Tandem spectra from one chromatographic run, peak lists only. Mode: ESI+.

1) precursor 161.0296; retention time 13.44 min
95.0087/21
96.9374/139
97.0036/43
113.0186/145
114.9483/77
115.0144/999
119.0161/49
127.0344/448
129.0301/981
132.9585/92
133.0247/159
146.9734/106
147.0161/63
147.0407/100
159.0136/24

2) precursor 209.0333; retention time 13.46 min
84.9596/999
95.0853/23
98.9863/39
100.9584/41
102.9701/161
107.0852/23
116.9850/22
116.9982/22
120.9807/40
125.0960/30
134.9972/22
135.1169/30
144.9897/81
153.1268/50
162.9589/35
162.9964/269
177.0085/62
181.0047/38

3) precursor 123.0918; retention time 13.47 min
59.9305/39
60.9382/35
76.9329/17
77.9408/30
80.0494/14
81.0699/35
93.9356/62
94.9436/35
95.0483/13
95.0853/16
95.9510/22
99.0036/19
106.9435/321
108.9591/175
109.9655/18
113.0185/13
120.9591/31
123.0942/999

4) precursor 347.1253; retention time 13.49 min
60.0806/17
80.9471/24
88.9520/67
90.9767/74
135.1177/27
157.0177/17
179.0557/14
191.1800/14
207.0498/20
220.2086/18
297.1372/25
315.1460/155
333.1552/58
347.1247/999

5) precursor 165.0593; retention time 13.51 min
70.9801/53
84.9596/999
91.9394/66
102.0094/54
102.9702/144
104.9482/288
105.9653/46
106.9636/289
116.9857/78
119.0188/52
120.0199/318
120.9806/70
121.0163/158
122.9586/47
134.0355/51
134.9963/81
138.0305/73
152.9690/67

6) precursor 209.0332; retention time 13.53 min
84.9596/999
98.9863/51
100.9584/41
102.9702/124
116.9983/21
120.9811/26
144.9894/93
149.0107/20
153.1268/29
162.9591/29
162.9965/242
177.0101/44
181.0042/29

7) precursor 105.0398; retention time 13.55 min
53.0390/70
60.0445/145
70.0650/527
88.0755/999

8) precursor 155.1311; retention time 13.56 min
60.0809/235
80.9926/35
90.9031/27
95.0083/62
99.0032/99
106.9433/207
108.9589/219
108.9899/25
113.0187/999
120.9590/27
122.9747/51
123.0033/100
124.9540/31
127.0343/125
136.9533/23
140.9420/22
141.0134/571

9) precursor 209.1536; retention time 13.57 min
84.9596/999
98.9866/52
100.9585/39
102.9702/138
116.9982/20
120.9806/38
144.9895/85
162.9589/31
162.9961/246
177.0110/55
181.0038/34
209.1532/349

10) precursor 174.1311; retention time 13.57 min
84.9438/31
98.9593/286
114.9640/37
116.9667/31
117.9657/30
118.0672/66
130.9819/24
131.9824/47
132.0811/119
132.9783/24
142.9497/53
145.9967/28
157.9979/27
159.0153/51
160.0139/414
160.9610/88
161.0099/206
174.1279/999

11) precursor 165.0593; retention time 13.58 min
70.9802/59
84.9596/999
91.9396/78
102.0093/66
102.9702/130
104.9483/283
104.9632/49
105.9650/48
106.9637/281
116.9857/72
119.0187/58
120.0200/341
120.9805/61
121.0164/159
122.9578/48
134.9963/68
138.0305/71
152.9691/65

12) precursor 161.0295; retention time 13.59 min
95.0086/24
96.9376/126
97.0035/46
113.0188/136
114.9482/80
115.0144/999
119.0164/48
127.0345/400
129.0301/931
132.9581/81
133.0249/145
146.9734/104
147.0158/75
147.0409/101

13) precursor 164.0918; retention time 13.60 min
68.9821/177
72.9370/190
74.9527/187
86.9925/127
87.9715/155
88.9683/382
90.9475/176
99.9350/763
101.0082/411
104.9632/835
105.9347/138
117.9457/627
118.9425/136
119.0188/999
131.9613/241
132.9580/274
149.9727/148
150.9685/203

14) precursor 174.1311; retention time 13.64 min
84.9436/34
98.9595/290
114.9642/32
116.9672/27
117.9658/30
118.0673/71
131.9819/45
132.0813/112
132.9788/25
142.9494/57
145.9983/30
157.9979/27
159.0150/51
159.1049/30
160.0141/423
160.9613/88
161.0101/197
174.1288/999

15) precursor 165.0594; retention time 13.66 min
70.9802/67
84.9596/999
91.9396/75
102.0094/72
102.9702/133
104.9483/287
104.9634/48
105.9651/49
106.9637/277
116.9857/80
119.0188/61
120.0200/339
120.9806/61
121.0164/174
134.0356/48
134.9963/67
138.0305/77
152.9694/67

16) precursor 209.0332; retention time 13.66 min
84.9596/999
98.9866/49
100.9582/42
102.9702/143
116.9850/20
120.9809/39
144.9851/79
144.9891/80
149.0115/21
162.9588/29
162.9956/256
177.0084/57
181.0038/40

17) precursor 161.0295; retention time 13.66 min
95.0088/22
96.9376/127
97.0039/44
105.0036/20
113.0188/139
114.9484/71
115.0145/999
119.0162/51
127.0346/430
129.0302/986
132.9585/77
133.0248/168
146.9735/109
147.0165/76
147.0413/106

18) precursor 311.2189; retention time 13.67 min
60.0809/354
76.0764/25
84.9596/80
90.9772/20
142.9399/20
143.8836/22
175.0944/19
185.0426/23
209.1174/27
232.9279/46
237.1100/38
251.1128/27
254.8840/20
264.8752/40
265.9427/22
282.8895/24
294.0553/78
311.2220/999

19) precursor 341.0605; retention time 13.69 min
64.9769/25
80.9465/28
84.9589/38
294.9196/35
295.0315/73
309.1859/59
341.0571/999

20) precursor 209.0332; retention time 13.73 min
84.9596/999
98.9865/48
100.9582/39
102.9701/149
116.9853/21
120.9805/34
134.9973/24
144.9895/81
149.0111/21
162.9592/30
162.9967/253
177.0084/62
181.0042/34

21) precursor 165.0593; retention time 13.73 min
70.9803/67
84.9597/999
91.9397/81
102.0094/74
102.9702/131
104.9483/305
105.9651/50
106.9638/319
116.9859/77
119.0191/61
120.0201/376
120.9806/62
121.0164/174
122.9587/50
134.0357/52
134.9964/72
138.0306/73
152.9694/74

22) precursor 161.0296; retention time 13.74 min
95.0086/24
96.9376/106
97.0040/39
105.0697/43
113.0189/140
114.9489/75
115.0146/971
119.0162/52
127.0346/424
129.0302/999
132.9588/97
133.0249/157
133.1010/67
146.0725/47
146.9735/97
147.0154/76
147.0406/114

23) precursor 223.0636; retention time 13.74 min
57.0702/215
58.0734/105
59.9905/115
84.9593/64
116.0529/425
117.0560/398
145.9655/101
163.0278/110
163.9767/120
172.1154/172
173.1184/999
174.1112/84
177.9626/106
177.9937/59
191.0236/106
205.0892/100
207.0320/74
223.0624/288

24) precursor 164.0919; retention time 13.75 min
68.9823/164
72.9371/191
74.9528/180
87.9715/161
88.9683/386
90.9477/188
99.9351/807
101.0083/399
104.9633/850
105.9348/136
117.9458/702
118.9427/137
119.0189/999
131.9614/254
132.9582/272
135.9566/148
149.9725/169
150.9688/203

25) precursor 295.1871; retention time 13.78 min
60.0810/999
84.9597/47
174.9001/62
192.9125/36
204.0889/42
208.8845/28
220.9048/21
230.8921/21
236.8789/42
248.9010/107
250.8968/24
263.2033/27
266.9129/47
268.9026/25
277.2166/39
280.9187/25

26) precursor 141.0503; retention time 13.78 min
82.9466/45
95.0084/69
96.9622/86
98.9410/25
99.0024/26
113.0187/678
127.0128/37
127.0344/999

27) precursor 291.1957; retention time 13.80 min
84.9594/71
179.0695/38
203.1060/60
231.1431/51
233.1520/44
245.0674/64
245.1587/63
249.1856/999
250.1881/45
259.1009/122
259.1704/42
260.0896/40
261.8885/46
263.1705/90
276.9447/44
277.1126/44
277.9188/63
291.1992/893

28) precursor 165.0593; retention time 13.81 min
70.9801/69
84.9596/999
91.9395/80
102.0093/65
102.9701/140
104.9482/316
104.9634/51
106.9637/304
116.9857/78
119.0188/67
120.0199/381
120.9805/69
121.0164/177
122.9587/53
134.0354/54
134.9965/69
138.0304/82
152.9692/75

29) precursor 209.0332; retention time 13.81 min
84.9596/999
98.9866/46
100.9583/43
102.9702/148
116.9854/23
120.9805/34
144.9896/81
149.0121/22
162.9591/35
162.9967/253
177.0076/61
181.0047/33

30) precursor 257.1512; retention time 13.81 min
84.9596/238
85.0647/41
132.9022/90
183.9323/59
192.9420/70
200.9192/80
201.9456/45
204.9495/43
210.9500/309
214.1120/46
214.9332/98
216.9132/104
224.9660/56
227.0772/138
228.9581/131
242.9289/413
243.0730/53
257.1519/999

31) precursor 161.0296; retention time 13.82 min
95.0085/22
96.9374/128
97.0040/45
113.0189/142
114.9483/72
115.0145/999
119.0157/43
127.0345/429
129.0302/955
132.9584/74
133.0250/142
146.9734/98
147.0155/78
147.0409/100

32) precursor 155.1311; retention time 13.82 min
60.0810/196
80.9925/29
90.9031/28
93.9354/22
95.0085/58
99.0033/94
106.9435/224
108.9591/218
108.9873/25
113.0189/999
120.9593/21
122.9747/43
123.0033/93
124.9540/32
127.0344/111
136.9539/25
140.9400/21
141.0136/545

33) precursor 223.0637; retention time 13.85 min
57.0702/209
58.0734/97
59.9905/109
84.9596/79
116.0528/410
117.0560/352
145.9661/135
163.0268/132
163.9769/140
172.1152/174
173.1187/999
174.1109/78
177.9624/130
177.9932/74
191.0248/117
205.0900/99
207.0348/71
223.0626/284

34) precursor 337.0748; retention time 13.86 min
127.0364/19
129.0532/5
173.0966/16
202.8742/8
204.0882/13
218.8682/35
258.8617/11
308.9041/18
309.9129/6
337.0750/999

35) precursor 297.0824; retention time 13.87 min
60.0809/697
73.0470/118
84.9596/182
91.0575/98
176.9004/61
194.9110/71
224.9206/51
225.0447/130
250.9024/140
253.8672/92
265.0194/144
266.9955/253
268.9114/132
269.9051/51
281.0510/446
283.0297/999
284.0263/77
285.0467/130

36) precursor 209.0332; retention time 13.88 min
84.9597/999
98.9865/48
100.9585/47
102.9702/136
116.9859/24
120.9810/32
144.9896/75
162.9595/33
162.9968/236
177.0084/59
181.0039/32

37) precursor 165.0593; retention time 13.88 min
70.9802/68
84.9596/999
91.9397/85
102.0093/73
102.9702/130
104.9482/310
105.9649/52
106.9636/317
116.9857/73
119.0188/65
120.0199/377
120.9806/63
121.0163/181
122.9581/55
134.0356/55
134.9963/64
138.0303/86
152.9691/73

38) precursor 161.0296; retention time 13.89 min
96.9377/123
97.0037/46
105.0027/23
113.0188/144
114.9482/71
115.0145/999
119.0162/55
127.0345/422
129.0302/979
132.9585/96
133.0249/162
137.0304/20
146.9736/104
147.0154/81
147.0408/122

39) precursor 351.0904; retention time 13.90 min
84.9598/36
89.0416/25
90.9769/48
103.0541/19
145.0649/25
191.0165/35
204.0874/326
218.8699/57
220.8855/38
258.8632/30
274.9781/24
276.8715/18
282.9085/24
319.0730/28
319.2238/24
322.9106/72
337.1364/28
351.0910/999

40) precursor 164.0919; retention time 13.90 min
68.9822/169
72.9371/183
74.9528/168
87.9715/162
88.9684/403
90.9477/180
99.9351/824
101.0083/408
104.9634/834
105.9347/139
117.9458/674
118.9429/122
119.0189/999
131.9615/277
132.9584/287
135.9567/137
149.9726/156
150.9688/193

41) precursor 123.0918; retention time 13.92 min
59.9304/43
60.9383/48
67.0541/13
76.9329/20
77.9412/37
81.0696/31
93.9358/56
94.9429/35
95.0483/12
95.0852/12
95.9513/19
99.0031/14
106.9435/335
108.9592/192
109.9661/24
113.0194/12
120.9588/30
123.0940/999

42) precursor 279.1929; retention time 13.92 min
80.9477/76
84.9597/228
95.0853/48
149.0233/486
158.9274/249
176.9379/124
186.9229/164
204.9324/161
214.9171/177
219.0558/44
222.9437/53
232.9275/999
233.9272/46
246.9436/144
250.9384/472
264.9512/64
265.9404/44
279.1920/681

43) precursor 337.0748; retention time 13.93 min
173.0957/16
202.8733/6
204.0872/13
218.8682/35
219.8694/7
308.9025/21
309.9042/6
322.9142/6
337.0750/999

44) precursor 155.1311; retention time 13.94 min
60.0810/232
80.9928/33
90.9034/26
93.9357/23
95.0083/66
99.0032/107
106.9434/241
108.9590/252
113.0188/999
120.9588/29
122.9747/55
123.0030/90
124.9537/34
127.0027/25
127.0344/123
136.9532/27
140.9420/26
141.0135/544

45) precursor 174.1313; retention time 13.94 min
84.9438/32
98.9594/324
114.9641/36
116.9666/33
117.9664/32
118.0674/68
131.9822/44
132.0810/113
132.9789/23
142.9494/62
145.9975/26
157.9981/24
159.0147/46
159.1040/30
160.0139/402
160.9607/96
161.0098/191
174.1286/999

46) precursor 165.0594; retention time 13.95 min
70.9803/75
84.9597/999
91.9395/82
102.0095/76
102.9703/137
104.9484/348
106.0042/56
106.9638/339
116.9858/75
119.0190/68
120.0201/429
120.9806/72
121.0164/198
122.9579/63
134.9964/74
138.0307/87
149.0240/76
152.9693/87

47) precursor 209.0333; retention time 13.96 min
84.9596/999
98.9864/48
100.9582/49
102.9701/150
116.9981/20
120.9807/34
134.9973/21
144.9488/22
144.9897/82
149.0111/24
162.9593/33
162.9965/248
177.0087/59
181.0045/35

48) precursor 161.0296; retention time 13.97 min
96.9376/110
97.0039/47
113.0187/130
114.9485/62
115.0145/999
119.0167/49
127.0346/407
129.0302/948
132.9588/81
133.0248/145
146.9733/88
147.0153/71
147.0406/94

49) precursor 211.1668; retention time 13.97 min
57.0701/74
69.0693/75
80.9475/182
81.0699/91
84.9594/177
85.0645/83
86.9547/94
95.0850/141
104.9639/54
109.1004/100
123.0421/79
123.1159/76
132.9028/89
153.0543/185
180.1353/79
181.0493/191
196.9993/106
211.1684/999

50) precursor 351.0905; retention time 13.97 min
84.9597/17
90.9762/34
103.0541/16
140.1423/15
145.0659/17
155.0602/21
191.0134/21
204.0873/122
218.8661/50
220.8849/21
258.8605/22
274.9776/17
276.8690/16
282.9039/20
319.0751/23
319.2191/31
322.9213/43
351.0883/999

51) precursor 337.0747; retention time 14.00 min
75.9248/5
84.9593/6
173.0962/44
204.0882/7
218.8671/32
219.1626/6
220.8850/11
258.8627/8
276.8740/6
308.8920/24
322.9217/7
337.0744/999

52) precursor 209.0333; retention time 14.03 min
84.9596/999
98.9863/37
100.9583/46
102.9702/150
116.9857/23
120.9806/41
144.9487/21
144.9895/74
149.0117/25
162.9593/38
162.9967/252
177.0116/58
181.0049/37

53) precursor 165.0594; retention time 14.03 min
70.9802/79
84.9597/999
91.9396/87
102.0094/78
102.9703/126
104.9484/358
104.9635/52
106.9638/380
116.9858/75
119.0190/75
120.0201/424
120.9809/66
121.0165/216
122.9576/56
134.0358/54
134.9965/72
138.0308/89
152.9695/89

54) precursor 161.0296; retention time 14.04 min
95.0088/22
96.9374/117
97.0042/41
113.0187/144
114.9485/66
115.0145/999
119.0158/49
127.0344/428
129.0301/956
132.9585/83
133.0248/160
146.9733/92
147.0153/81
147.0407/97

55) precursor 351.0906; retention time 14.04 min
84.9592/15
90.9757/34
145.0652/20
155.0596/12
191.0195/14
202.8726/16
204.0881/83
218.8672/44
220.8821/25
258.8554/16
272.9767/13
274.9768/15
276.8705/23
305.1244/12
308.9066/11
319.2199/24
322.9254/38
351.0893/999

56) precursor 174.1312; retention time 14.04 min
84.9437/32
98.9594/300
114.9642/36
116.9670/31
117.9661/31
118.0672/63
130.9823/23
131.9822/44
132.0812/117
142.9492/47
145.9979/29
157.9985/26
159.0149/50
159.1040/29
160.0141/408
160.9612/87
161.0100/195
174.1286/999

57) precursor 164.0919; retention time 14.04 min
68.9822/160
72.9370/162
74.9527/154
87.9714/158
88.9683/338
90.9476/159
99.9350/778
101.0083/387
104.9633/703
105.9347/121
117.9457/637
118.9427/123
119.0188/999
131.9613/249
132.9583/250
135.9564/133
149.9724/151
150.9688/166

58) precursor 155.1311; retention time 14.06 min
60.0809/266
80.9924/34
90.9032/29
95.0081/67
99.0030/99
106.9433/261
108.9589/266
108.9897/28
111.0221/23
113.0187/999
120.9592/39
122.9746/63
123.0031/92
124.9546/36
127.0340/112
136.9534/29
140.9419/25
141.0134/563

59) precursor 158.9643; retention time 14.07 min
72.0445/312
81.0694/44
83.9299/48
90.9766/994
94.9432/66
95.0079/44
96.9628/64
99.0448/43
103.0954/50
110.9411/114
112.9559/121
113.0189/486
114.0543/152
127.0348/999
130.9634/50
130.9825/53
144.9990/65
145.9666/43

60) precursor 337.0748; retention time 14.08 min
173.0958/10
195.0990/14
204.9308/7
218.7690/9
218.8135/6
218.8693/34
219.8710/6
220.8835/7
230.8667/7
249.1850/6
258.8575/8
308.8957/31
309.8984/7
322.9160/9
337.0749/999

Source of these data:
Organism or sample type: Mus musculus
Instrument: Q Exactive HF
Study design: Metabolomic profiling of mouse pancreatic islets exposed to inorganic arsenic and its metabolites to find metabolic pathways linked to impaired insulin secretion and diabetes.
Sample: material: pancreatic islets
Title: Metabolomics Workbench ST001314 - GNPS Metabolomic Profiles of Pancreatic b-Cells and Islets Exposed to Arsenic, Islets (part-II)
